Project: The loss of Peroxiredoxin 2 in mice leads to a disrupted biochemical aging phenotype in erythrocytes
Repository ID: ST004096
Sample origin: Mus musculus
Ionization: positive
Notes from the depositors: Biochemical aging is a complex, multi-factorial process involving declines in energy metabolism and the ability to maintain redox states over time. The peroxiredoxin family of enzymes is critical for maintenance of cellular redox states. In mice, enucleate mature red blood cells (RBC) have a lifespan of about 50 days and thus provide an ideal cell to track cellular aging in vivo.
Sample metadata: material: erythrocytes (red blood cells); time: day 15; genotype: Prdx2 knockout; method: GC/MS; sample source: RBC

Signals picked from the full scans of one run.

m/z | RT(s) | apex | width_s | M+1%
163.0 | 1015 | 6.8e4 | 3 | -
95.7 | 1015 | 1.1e5 | 2 | -
96.8 | 1015 | 6.1e4 | 6 | -
280.1 | 1015 | 1.1e5 | 2 | -
416.2 | 1015 | 5.8e4 | 1 | -
146.6 | 1016 | 1.4e5 | 2 | -
269.1 | 1016 | 7.3e4 | 2 | -
356.2 | 1016 | 9.0e4 | 2 | -
431.2 | 1016 | 5.9e4 | 1 | -
192.7 | 1017 | 1.3e5 | 2 | -
401.0 | 1017 | 7.1e4 | 3 | -
284.2 | 1017 | 6.8e4 | 1 | -
190.5 | 1017 | 9.2e4 | 1 | -
430.1 | 1017 | 8.8e4 | 2 | -
81.3 | 1017 | 5.8e4 | 1 | -
210.2 | 1018 | 7.2e4 | 5 | -
265.1 | 1018 | 1.1e5 | 8 | -
340.3 | 1018 | 1.1e5 | 1 | -
77.1 | 1018 | 6.5e4 | 4 | -
339.2 | 1018 | 6.1e4 | 4 | -
283.8 | 1018 | 7.0e4 | 1 | -
71.3 | 1018 | 6.1e4 | 3 | -
205.2 | 1018 | 1.6e5 | 4 | -
148.3 | 1018 | 9.3e4 | 2 | -
117.1 | 1018 | 6.9e4 | 2 | -
279.4 | 1018 | 6.8e4 | 4 | -
134.9 | 1019 | 8.5e4 | 1 | -
192.1 | 1019 | 9.1e4 | 4 | -
194.1 | 1019 | 5.9e4 | 6 | -
134.1 | 1019 | 6.7e4 | 3 | -
218.9 | 1019 | 6.0e4 | 3 | -
103.1 | 1019 | 6.4e4 | 4 | -
87.1 | 1020 | 6.5e4 | 1 | -
328.0 | 1020 | 6.1e4 | 3 | -
115.1 | 1020 | 8.6e4 | 2 | -
131.1 | 1020 | 7.6e4 | 1 | -
239.0 | 1020 | 6.3e4 | 1 | -
69.2 | 1020 | 5.7e4 | 1 | -
97.2 | 1020 | 6.1e4 | 2 | -
176.9 | 1021 | 1.3e5 | 1 | -
